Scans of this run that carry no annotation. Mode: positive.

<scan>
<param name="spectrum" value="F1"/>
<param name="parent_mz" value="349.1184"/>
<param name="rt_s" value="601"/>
<mz>142.087 224.101 259.078 303.241 305.248 345.657 346.164 347.174 347.253</mz>
<height>75 52 50 43 50 46 46 73 100</height>
</scan>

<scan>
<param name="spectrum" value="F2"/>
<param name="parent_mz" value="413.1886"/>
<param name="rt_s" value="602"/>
<mz>197.142 245.062 245.149 256.054 265.168 302.147 355.250 365.346 366.195 371.159 373.216 374.185 410.424 410.474 411.349 411.474</mz>
<height>41 40 32 35 37 36 40 30 34 41 37 43 32 100 35 70</height>
</scan>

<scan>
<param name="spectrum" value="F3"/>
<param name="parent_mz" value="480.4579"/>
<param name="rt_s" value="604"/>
<mz>86.918 109.107 151.112 157.130 165.126 173.060 209.049 214.061 228.237 242.287 256.264 256.312 284.290 306.282 309.196 313.262 320.865 343.136 373.181 384.385 413.278 431.416 441.301 464.527 477.217 477.324 477.783 478.323</mz>
<height>26 28 29 32 25 23 33 25 25 33 82 29 26 31 25 23 26 32 26 23 23 32 52 22 42 93 26 100</height>
</scan>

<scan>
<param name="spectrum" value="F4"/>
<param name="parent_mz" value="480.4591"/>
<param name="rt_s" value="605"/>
<mz>123.122 193.122 215.143 242.278 256.269 256.298 257.320 270.312 282.308 311.204 316.269 321.161 332.750 342.284 347.165 367.311 411.218 413.265 414.262 419.219 435.255 439.308 441.286 460.273 463.806 477.329 478.270 478.322</mz>
<height>34 33 32 36 91 49 33 28 30 29 32 32 28 28 29 28 32 100 27 31 26 28 57 26 32 38 34 48</height>
</scan>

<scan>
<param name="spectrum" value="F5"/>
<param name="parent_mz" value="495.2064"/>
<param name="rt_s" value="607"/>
<mz>108.081 149.021 207.016 226.951 232.951 234.813 243.122 243.286 294.927 318.219 332.184 347.106 351.252 361.174 362.930 364.346 384.182 413.262 414.267 415.284 423.840 455.118 463.283 476.244 492.550 493.213 493.265 493.557</mz>
<height>23 22 26 100 21 27 24 25 20 21 20 21 28 24 37 20 22 49 22 35 27 22 23 23 79 22 21 27</height>
</scan>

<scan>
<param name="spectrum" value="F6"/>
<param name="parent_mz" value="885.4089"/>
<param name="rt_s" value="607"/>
<mz>226.957 301.139 320.238 362.924 413.266 414.267 415.273 430.909 454.289 492.548 494.565 495.300 495.568 496.303 496.573 497.306 498.244 498.320 498.899 514.307 609.271 610.273 881.601</mz>
<height>1 3 1 2 33 10 1 1 1 1 9 100 6 34 1 8 1 2 1 1 1 1 1</height>
</scan>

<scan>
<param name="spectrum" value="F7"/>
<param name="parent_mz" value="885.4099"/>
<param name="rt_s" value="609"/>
<mz>148.089 158.966 226.954 301.140 302.138 362.926 384.182 413.266 414.270 415.275 430.911 473.105 492.545 494.565 495.300 495.568 495.839 496.303 496.571 497.306 498.904 499.909 531.232 536.335 542.257 591.247 609.270 610.294</mz>
<height>1 1 2 3 1 1 2 37 8 3 3 1 2 11 100 6 1 30 2 5 2 1 2 2 1 2 5 2</height>
</scan>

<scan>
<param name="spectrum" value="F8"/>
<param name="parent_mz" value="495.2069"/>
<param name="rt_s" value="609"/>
<mz>97.062 108.079 109.082 137.127 149.026 150.123 226.952 242.297 249.040 294.221 308.800 312.331 317.956 360.188 375.187 413.277 414.265 416.141 426.125 429.238 449.304 453.212 457.119 470.840 492.372 492.547 493.224 493.314</mz>
<height>40 70 39 45 52 39 100 47 41 42 39 67 39 39 47 43 75 44 43 43 39 53 58 40 40 69 46 68</height>
</scan>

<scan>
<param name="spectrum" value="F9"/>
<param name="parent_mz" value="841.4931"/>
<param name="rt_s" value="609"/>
<mz>158.968 175.951 189.009 220.077 226.952 243.153 274.160 294.941 301.137 362.958 404.332 411.175 413.265 414.268 415.281 448.342 451.374 451.901 452.380 453.383 455.272 455.308 457.060 566.894 771.481 777.625 837.586 838.612</mz>
<height>5 5 4 5 29 5 5 7 9 5 5 4 100 35 7 5 58 4 8 8 5 6 4 7 5 4 4 4</height>
</scan>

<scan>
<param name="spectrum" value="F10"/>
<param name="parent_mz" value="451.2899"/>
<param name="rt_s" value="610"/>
<mz>136.043 136.108 171.000 180.103 180.138 189.020 196.115 206.116 226.958 251.158 253.038 266.257 291.133 296.810 298.867 301.142 335.234 377.031 385.195 406.259 411.033 413.267 414.270 425.135 426.129 449.288 449.772</mz>
<height>1 1 1 1 1 1 1 1 1 1 1 1 1 1 1 3 1 2 1 1 1 100 19 2 1 2 1</height>
</scan>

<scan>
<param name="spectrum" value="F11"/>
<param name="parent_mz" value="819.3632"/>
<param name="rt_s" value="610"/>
<mz>158.969 158.994 172.116 226.956 235.125 237.112 299.163 314.174 336.926 413.264 414.266 427.235 427.275 428.210 428.283 428.320 429.240 430.243 430.910 431.162 431.242 432.245 572.857 747.921 815.511 816.518 816.686 817.515</mz>
<height>3 4 3 5 3 3 3 3 4 12 3 7 4 3 4 6 100 38 5 6 9 7 3 3 6 5 3 4</height>
</scan>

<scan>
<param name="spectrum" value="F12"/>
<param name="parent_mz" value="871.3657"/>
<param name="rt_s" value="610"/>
<mz>158.962 189.013 226.951 289.022 302.137 341.258 373.189 413.215 413.265 413.348 413.664 414.271 420.765 430.924 450.912 476.413 478.435 479.711 480.550 481.252 481.288 481.553 482.256 482.547 568.369 637.410 750.873 869.756</mz>
<height>7 7 5 4 6 6 4 5 93 4 4 27 5 4 4 6 4 4 100 4 5 34 6 6 4 4 6 4</height>
</scan>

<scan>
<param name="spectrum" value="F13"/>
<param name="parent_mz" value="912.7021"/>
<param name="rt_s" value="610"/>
<mz>129.989 197.978 226.952 243.942 265.956 269.276 310.152 315.223 340.193 364.928 371.185 413.264 419.154 469.938 493.238 503.241 518.355 519.081 520.578 522.596 523.602 524.602 524.823 538.246 639.283 779.546 909.653 910.656</mz>
<height>6 5 19 5 6 8 6 5 5 5 6 19 7 5 6 5 9 5 6 100 20 8 5 6 10 6 13 11</height>
</scan>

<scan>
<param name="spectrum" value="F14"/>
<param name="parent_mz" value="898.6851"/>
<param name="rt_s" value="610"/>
<mz>158.964 177.114 189.054 219.107 226.954 270.977 329.253 342.171 371.166 409.240 413.265 414.262 417.164 430.922 505.415 508.579 509.583 509.654 510.582 511.411 513.294 514.332 514.462 551.807 565.792 762.835 852.063 866.553</mz>
<height>4 4 5 4 6 5 4 4 5 4 7 7 5 5 5 100 46 5 15 4 4 5 4 5 6 4 5 5</height>
</scan>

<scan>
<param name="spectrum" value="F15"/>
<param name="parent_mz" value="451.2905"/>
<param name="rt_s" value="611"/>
<mz>111.120 156.116 173.080 211.110 294.142 301.142 308.088 323.093 338.829 351.195 369.102 381.281 381.319 382.331 386.244 389.241 406.454 413.265 413.690 414.268 419.247 419.756 448.188 448.245 448.292 449.301 449.354</mz>
<height>4 2 2 2 2 4 2 2 2 3 2 6 3 3 2 2 2 100 2 18 3 3 2 2 2 2 2</height>
</scan>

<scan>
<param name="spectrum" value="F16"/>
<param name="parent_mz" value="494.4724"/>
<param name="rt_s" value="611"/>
<mz>108.078 188.103 221.064 226.948 229.110 243.286 244.091 270.314 271.318 319.219 325.106 340.394 357.141 359.165 360.312 381.379 395.240 407.181 408.785 413.273 414.265 415.272 455.309 459.389 463.780 477.816 491.167 492.550</mz>
<height>35 37 32 48 37 42 37 60 34 31 32 30 30 32 32 35 41 30 38 100 52 31 30 33 33 31 30 94</height>
</scan>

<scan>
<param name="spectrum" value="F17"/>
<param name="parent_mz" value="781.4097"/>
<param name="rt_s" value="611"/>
<mz>171.008 182.192 189.010 223.170 226.951 238.914 279.159 288.925 301.140 305.175 318.211 320.883 342.229 389.308 390.184 391.281 392.283 393.287 413.266 414.270 416.684 430.911 454.298 469.260 777.568 778.552 778.634 779.527</mz>
<height>8 5 5 7 10 7 11 6 19 6 7 6 8 7 5 83 11 8 100 31 5 7 5 5 8 5 6 5</height>
</scan>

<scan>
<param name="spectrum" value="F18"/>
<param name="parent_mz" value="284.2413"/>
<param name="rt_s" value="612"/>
<mz>59.986 95.084 103.077 112.106 113.056 123.119 163.092 179.170 189.160 197.052 226.949 237.219 239.237 240.139 250.172 266.280 267.189 273.224 282.275</mz>
<height>64 58 57 49 61 51 66 55 62 62 100 96 51 57 58 57 64 61 76</height>
</scan>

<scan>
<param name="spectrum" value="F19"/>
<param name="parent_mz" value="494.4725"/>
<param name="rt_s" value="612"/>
<mz>148.118 171.104 172.118 190.867 215.788 221.061 226.950 240.281 242.278 242.306 270.324 275.197 288.916 291.282 312.326 357.146 362.927 373.711 423.257 425.356 455.301 461.345 472.312 490.796 491.241 491.299 492.373 492.546</mz>
<height>26 34 24 25 24 24 80 27 26 29 28 57 25 24 34 25 24 31 29 26 27 27 33 31 26 42 36 100</height>
</scan>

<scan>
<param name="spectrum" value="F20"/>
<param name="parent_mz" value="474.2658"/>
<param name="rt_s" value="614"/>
<mz>105.073 106.948 116.051 132.990 135.114 172.121 173.118 183.058 193.928 200.951 204.863 225.085 270.977 274.064 336.930 346.127 373.235 374.805 423.368 431.303 445.297 455.347 457.417 460.328 471.110 472.107 472.183 472.408</mz>
<height>71 47 77 85 40 42 45 43 43 44 38 49 88 54 44 43 39 59 59 38 46 46 51 42 100 61 52 45</height>
</scan>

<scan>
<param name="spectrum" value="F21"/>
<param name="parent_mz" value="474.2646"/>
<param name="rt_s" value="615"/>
<mz>90.976 116.055 118.055 149.133 172.122 200.952 261.039 269.943 270.986 277.213 278.224 287.994 303.200 358.879 371.162 385.213 438.287 438.783 440.256 441.756 459.277 460.257 471.106 471.272 471.304 471.331 472.110 472.480</mz>
<height>18 17 18 22 24 30 24 22 19 20 16 16 20 17 16 35 17 16 18 17 18 16 100 16 28 27 23 25</height>
</scan>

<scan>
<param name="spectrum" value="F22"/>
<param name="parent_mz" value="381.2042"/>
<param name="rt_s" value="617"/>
<mz>158.971 175.949 193.984 226.952 243.964 277.141 314.959 333.187 343.133 378.370 379.169</mz>
<height>62 58 50 81 51 47 53 62 50 74 100</height>
</scan>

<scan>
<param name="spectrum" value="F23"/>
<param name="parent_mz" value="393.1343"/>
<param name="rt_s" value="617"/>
<mz>149.025 150.028 153.091 165.124 167.042 171.047 195.089 226.952 227.196 305.256 310.121 331.167 331.257 333.289 347.270 354.213 390.262</mz>
<height>100 37 50 41 36 47 31 40 36 33 53 50 57 33 33 49 60</height>
</scan>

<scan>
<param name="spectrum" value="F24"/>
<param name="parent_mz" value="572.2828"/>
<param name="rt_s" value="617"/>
<mz>119.089 122.093 134.999 219.143 232.099 238.140 248.129 272.187 282.312 288.120 301.212 309.298 317.161 348.148 349.182 362.220 370.186 383.240 400.252 438.234 460.265 506.264 512.369 513.376 569.313 570.315 570.498 570.599</mz>
<height>28 21 23 21 22 25 43 26 24 23 24 22 27 29 21 24 27 23 42 22 47 21 22 24 100 81 22 23</height>
</scan>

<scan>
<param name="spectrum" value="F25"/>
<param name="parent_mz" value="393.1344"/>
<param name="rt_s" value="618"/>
<mz>113.063 138.110 149.023 169.049 177.083 193.195 195.172 196.986 199.114 227.211 250.182 259.916 323.130 325.269 327.228 329.240 335.873 336.263 358.231 391.186 391.240</mz>
<height>25 29 100 21 28 31 25 23 32 24 28 31 29 22 25 21 20 25 20 51 33</height>
</scan>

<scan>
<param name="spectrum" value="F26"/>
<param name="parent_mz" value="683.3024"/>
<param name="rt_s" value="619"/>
<mz>158.967 159.120 183.957 226.955 287.107 301.188 319.143 320.863 330.056 372.183 374.891 383.154 386.183 460.996 463.208 467.888 484.370 510.990 609.435 616.870 622.444 638.004 668.426 678.361 680.348 681.195 681.397 681.483</mz>
<height>76 55 57 61 57 70 66 57 57 57 67 61 66 81 70 60 60 57 60 73 63 85 64 63 79 60 85 100</height>
</scan>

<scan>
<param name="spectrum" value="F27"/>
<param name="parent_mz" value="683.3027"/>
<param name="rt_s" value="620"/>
<mz>91.052 123.054 129.983 130.046 158.968 176.091 181.045 225.178 245.102 248.143 271.154 291.198 301.128 313.223 334.146 335.216 363.174 412.908 419.182 421.238 465.325 502.491 503.334 510.548 560.540 679.487 679.936 680.504</mz>
<height>59 75 67 100 92 95 64 68 71 67 71 68 62 73 68 60 62 73 79 62 98 65 75 60 64 64 75 62</height>
</scan>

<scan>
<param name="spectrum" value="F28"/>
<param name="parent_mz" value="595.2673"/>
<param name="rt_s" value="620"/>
<mz>130.155 188.991 219.101 226.951 236.148 243.082 243.945 250.109 255.281 294.935 306.902 320.862 323.047 346.795 388.846 420.965 441.388 456.830 459.339 461.136 509.268 515.899 525.264 526.347 547.268 575.441 591.863 593.224</mz>
<height>30 35 39 30 43 31 33 39 31 32 36 32 34 34 42 32 32 100 33 32 31 32 32 34 35 33 47 35</height>
</scan>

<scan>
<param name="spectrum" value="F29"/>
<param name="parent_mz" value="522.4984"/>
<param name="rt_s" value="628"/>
<mz>122.100 182.897 203.102 226.950 256.185 270.325 286.315 315.190 320.865 346.243 353.206 361.243 366.355 384.202 411.841 422.694 434.874 441.296 443.309 458.325 480.505 485.781 515.850 519.331 519.376 519.572 520.577 520.821</mz>
<height>34 35 31 27 28 32 30 60 56 34 27 41 30 30 31 31 27 29 33 50 43 29 34 28 27 60 100 34</height>
</scan>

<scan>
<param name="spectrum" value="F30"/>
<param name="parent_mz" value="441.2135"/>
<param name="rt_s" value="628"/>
<mz>135.114 155.069 160.123 183.104 184.886 199.170 226.950 229.038 243.125 275.110 282.316 301.170 301.802 309.011 311.128 323.255 341.203 357.147 371.166 372.167 374.883 387.251 437.234 438.237 438.512 439.250 439.340 441.208</mz>
<height>38 41 32 39 35 32 27 35 32 33 39 44 35 32 41 35 60 43 35 32 39 36 35 100 25 38 35 38</height>
</scan>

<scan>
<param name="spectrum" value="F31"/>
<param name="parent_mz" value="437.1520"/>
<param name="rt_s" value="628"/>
<mz>195.122 218.098 239.191 268.960 284.298 293.198 300.966 301.163 303.149 309.169 320.864 371.167 373.159 406.732 434.289 435.225</mz>
<height>60 64 80 53 66 51 57 71 64 54 53 76 69 70 44 100</height>
</scan>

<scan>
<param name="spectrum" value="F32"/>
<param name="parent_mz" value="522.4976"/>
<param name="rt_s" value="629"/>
<mz>108.089 125.122 132.988 184.892 203.105 221.118 270.314 271.321 275.169 298.356 315.196 321.248 343.233 345.241 369.795 376.932 384.000 388.827 388.856 401.931 417.226 419.795 441.307 463.259 464.545 503.306 504.334 520.577</mz>
<height>40 41 42 61 100 34 70 42 68 49 36 40 36 48 38 37 37 37 63 55 45 35 35 37 38 45 42 99</height>
</scan>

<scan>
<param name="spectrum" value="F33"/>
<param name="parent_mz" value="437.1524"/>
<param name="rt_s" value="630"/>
<mz>139.078 163.146 179.075 184.883 197.979 239.869 242.288 252.874 253.124 259.034 277.214 307.129 320.863 321.865 329.247 358.077 371.152 371.270 390.154 390.854 393.337 399.223 409.056 434.215 434.299 435.292</mz>
<height>77 75 75 66 68 100 71 61 73 57 68 79 77 71 68 79 48 73 79 63 71 63 80 84 63 61</height>
</scan>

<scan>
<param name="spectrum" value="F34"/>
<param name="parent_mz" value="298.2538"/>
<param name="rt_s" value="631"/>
<mz>128.001 151.149 184.890 196.188 247.245 251.200 251.234 252.871 253.884 257.253 259.117</mz>
<height>65 47 84 53 58 54 47 100 47 49 74</height>
</scan>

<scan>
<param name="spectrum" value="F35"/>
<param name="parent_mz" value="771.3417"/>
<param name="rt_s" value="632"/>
<mz>158.965 175.126 216.924 226.951 227.958 229.155 273.153 294.945 318.116 348.260 362.924 364.932 366.004 371.162 430.910 453.286 456.384 471.094 492.376 498.901 499.923 566.889 567.897 592.821 631.170 701.385 767.465 767.542</mz>
<height>53 12 12 100 11 14 10 11 13 11 20 12 11 14 23 14 12 12 12 34 12 17 13 16 13 17 11 16</height>
</scan>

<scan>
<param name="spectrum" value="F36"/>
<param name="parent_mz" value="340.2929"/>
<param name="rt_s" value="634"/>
<mz>126.023 135.116 155.833 237.131 271.101 297.177 311.159 322.182 326.173 338.260</mz>
<height>71 89 61 63 61 89 85 100 56 74</height>
</scan>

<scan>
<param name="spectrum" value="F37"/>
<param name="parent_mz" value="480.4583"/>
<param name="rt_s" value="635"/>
<mz>104.045 173.041 215.087 236.172 243.283 243.937 254.312 256.299 263.159 277.906 284.293 297.788 315.154 326.349 339.966 343.181 391.337 403.161 405.156 413.170 420.230 439.283 441.120 441.299 442.299 452.485 478.155 478.675</mz>
<height>10 7 7 7 12 7 8 15 7 9 7 9 7 10 7 7 9 10 7 7 8 8 8 100 31 12 9 7</height>
</scan>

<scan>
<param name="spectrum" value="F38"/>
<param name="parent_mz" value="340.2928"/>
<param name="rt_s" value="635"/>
<mz>135.011 171.024 199.192 201.036 203.070 205.046 207.134 224.880 235.119 275.113 284.734 295.164 303.069 326.198 338.251 338.342</mz>
<height>100 79 79 79 79 66 88 70 93 80 86 84 86 80 70 71</height>
</scan>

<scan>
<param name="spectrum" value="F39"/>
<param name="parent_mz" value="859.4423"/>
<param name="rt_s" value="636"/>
<mz>129.989 168.116 226.950 228.950 243.942 245.065 265.961 315.153 374.875 379.935 389.317 427.305 430.918 440.139 441.296 441.343 442.299 443.305 472.802 487.470 498.900 508.876 522.595 537.900 582.379 591.388 655.828 856.594</mz>
<height>3 4 14 3 5 3 5 3 3 3 3 4 6 3 100 9 16 9 3 3 5 4 11 3 3 4 3 3</height>
</scan>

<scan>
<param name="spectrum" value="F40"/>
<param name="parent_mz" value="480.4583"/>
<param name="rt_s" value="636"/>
<mz>175.951 184.891 199.097 228.267 242.289 257.269 270.315 271.324 275.893 296.331 347.143 354.774 361.016 362.927 403.164 419.354 437.837 440.022 441.297 442.297 443.301 459.322 477.306 477.478 478.102 478.244 478.331 478.770</mz>
<height>7 8 8 10 10 7 7 7 6 7 7 8 8 7 10 6 7 7 100 20 6 7 9 6 6 8 6 8</height>
</scan>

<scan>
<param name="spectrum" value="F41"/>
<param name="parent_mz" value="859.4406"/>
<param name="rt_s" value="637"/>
<mz>128.950 147.084 159.961 172.017 226.950 263.185 265.962 289.292 315.155 352.166 371.167 387.258 430.903 439.287 440.281 441.297 442.298 443.300 498.894 515.908 523.591 573.071 592.805 651.880 716.828 719.845 731.404 855.591</mz>
<height>2 3 2 2 5 2 2 2 7 3 4 2 2 3 2 100 32 10 3 2 2 2 3 3 2 3 2 3</height>
</scan>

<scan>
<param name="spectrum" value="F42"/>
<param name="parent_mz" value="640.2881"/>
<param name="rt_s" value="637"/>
<mz>114.973 226.950 255.227 283.264 284.269 299.163 303.187 311.292 317.205 335.216 343.187 345.103 371.154 382.169 424.258 424.893 437.867 441.295 463.258 495.326 507.423 569.317 572.330 577.433 591.301 637.394 638.365 638.447</mz>
<height>37 84 34 88 37 34 34 97 40 53 34 31 59 31 34 31 41 53 36 34 47 100 36 34 34 52 31 39</height>
</scan>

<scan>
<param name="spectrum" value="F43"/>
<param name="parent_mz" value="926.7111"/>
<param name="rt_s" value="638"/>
<mz>158.965 208.937 226.952 285.178 310.907 357.185 362.927 388.849 403.944 441.295 442.303 453.850 466.894 503.407 506.385 508.456 508.580 509.098 509.584 513.349 522.600 655.122 676.450 681.007 719.854 814.532 860.545 901.807</mz>
<height>6 6 10 6 6 5 15 8 6 10 9 8 7 6 7 6 100 6 20 5 6 6 6 6 8 6 6 6</height>
</scan>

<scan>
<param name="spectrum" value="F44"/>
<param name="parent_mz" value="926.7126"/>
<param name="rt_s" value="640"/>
<mz>158.965 192.005 218.928 226.953 243.945 265.964 300.960 320.864 326.070 330.255 362.922 371.162 380.820 381.776 382.095 430.974 434.891 436.241 441.299 508.582 509.585 510.588 521.883 651.867 660.864 702.865 856.817 923.017</mz>
<height>11 10 11 39 12 10 11 10 10 11 22 10 10 10 10 10 11 10 28 100 49 15 10 13 9 12 10 26</height>
</scan>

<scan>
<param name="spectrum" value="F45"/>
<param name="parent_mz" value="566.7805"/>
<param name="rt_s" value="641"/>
<mz>90.976 132.989 134.096 158.964 177.014 226.951 227.955 247.022 264.267 270.310 283.174 285.158 294.938 296.937 362.924 384.268 385.217 406.102 407.182 430.919 441.293 454.167 477.078 500.365 520.567 549.541 564.552 564.601</mz>
<height>11 11 11 52 12 100 15 13 15 13 13 13 18 15 63 11 14 11 11 52 11 12 12 12 17 14 12 24</height>
</scan>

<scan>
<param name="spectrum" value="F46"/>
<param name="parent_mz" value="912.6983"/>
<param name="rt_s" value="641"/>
<mz>217.115 226.951 228.968 383.839 404.948 413.211 441.297 442.302 477.256 492.558 494.567 495.572 496.573 511.339 514.833 524.837 537.252 537.928 538.254 540.798 565.243 565.304 566.893 595.291 632.248 639.288 909.549 910.643</mz>
<height>14 37 11 11 9 10 14 14 9 19 100 63 18 10 10 9 14 10 21 9 23 9 10 11 13 15 20 12</height>
</scan>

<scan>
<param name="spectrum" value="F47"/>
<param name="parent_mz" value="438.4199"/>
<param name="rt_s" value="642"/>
<mz>184.896 186.890 187.124 200.112 204.954 212.121 214.252 226.952 231.862 277.159 289.041 300.965 301.138 303.217 306.891 315.152 316.158 323.107 339.279 371.062 371.170 373.308 383.663 397.343 398.165 415.730 435.749 436.358</mz>
<height>55 50 60 55 55 52 82 91 76 60 50 67 75 47 50 89 63 48 43 45 59 43 47 45 50 48 52 100</height>
</scan>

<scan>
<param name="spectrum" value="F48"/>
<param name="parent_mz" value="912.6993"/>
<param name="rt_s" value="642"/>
<mz>90.977 226.951 243.948 263.091 265.964 365.098 411.259 441.299 449.970 494.564 495.569 497.303 498.886 503.237 537.248 538.258 552.255 555.237 621.265 631.238 631.299 639.278 709.520 777.612 899.563 909.175 909.650 910.546</mz>
<height>6 15 10 6 6 6 7 11 6 100 49 7 7 9 12 14 9 10 9 8 7 11 6 7 6 7 11 7</height>
</scan>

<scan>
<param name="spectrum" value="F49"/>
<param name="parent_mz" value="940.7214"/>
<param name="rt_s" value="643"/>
<mz>171.117 185.885 225.094 226.951 253.871 257.067 301.149 304.973 362.928 363.932 420.874 430.900 441.296 494.565 518.568 520.576 522.593 523.604 524.598 525.395 613.266 634.866 702.887 707.560 762.850 838.858 854.823 876.733</mz>
<height>8 7 7 29 9 7 8 7 8 8 8 23 20 16 8 10 100 36 18 7 8 10 7 7 7 9 8 9</height>
</scan>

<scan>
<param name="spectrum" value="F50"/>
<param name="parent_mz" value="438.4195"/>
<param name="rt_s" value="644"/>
<mz>125.133 129.985 158.961 171.007 184.891 212.243 214.256 215.932 217.206 235.027 242.281 262.882 270.328 298.321 303.072 310.843 315.160 318.180 327.393 371.165 374.355 381.294 401.978 402.952 435.343 436.185</mz>
<height>52 52 46 68 62 56 53 69 52 48 43 43 53 44 44 68 46 59 44 100 52 43 54 46 88 58</height>
</scan>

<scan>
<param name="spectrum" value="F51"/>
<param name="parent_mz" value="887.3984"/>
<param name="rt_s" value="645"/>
<mz>226.952 315.160 362.924 439.502 441.302 447.895 466.526 467.532 469.315 479.987 494.568 495.588 531.242 535.243 544.419 548.247 549.248 550.249 559.235 577.302 578.257 591.262 592.266 594.245 608.269 609.266 610.271 611.283</mz>
<height>24 10 10 12 18 14 13 14 11 11 14 10 10 13 10 15 47 11 29 10 10 68 17 13 36 100 31 20</height>
</scan>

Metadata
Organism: Cyanobacteria
Mass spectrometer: maXis
Preparation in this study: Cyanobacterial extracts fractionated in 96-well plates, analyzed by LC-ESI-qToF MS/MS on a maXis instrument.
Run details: method: LC-ESI-qToF MS/MS, maXis
Data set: Cyanobacteria
Accession: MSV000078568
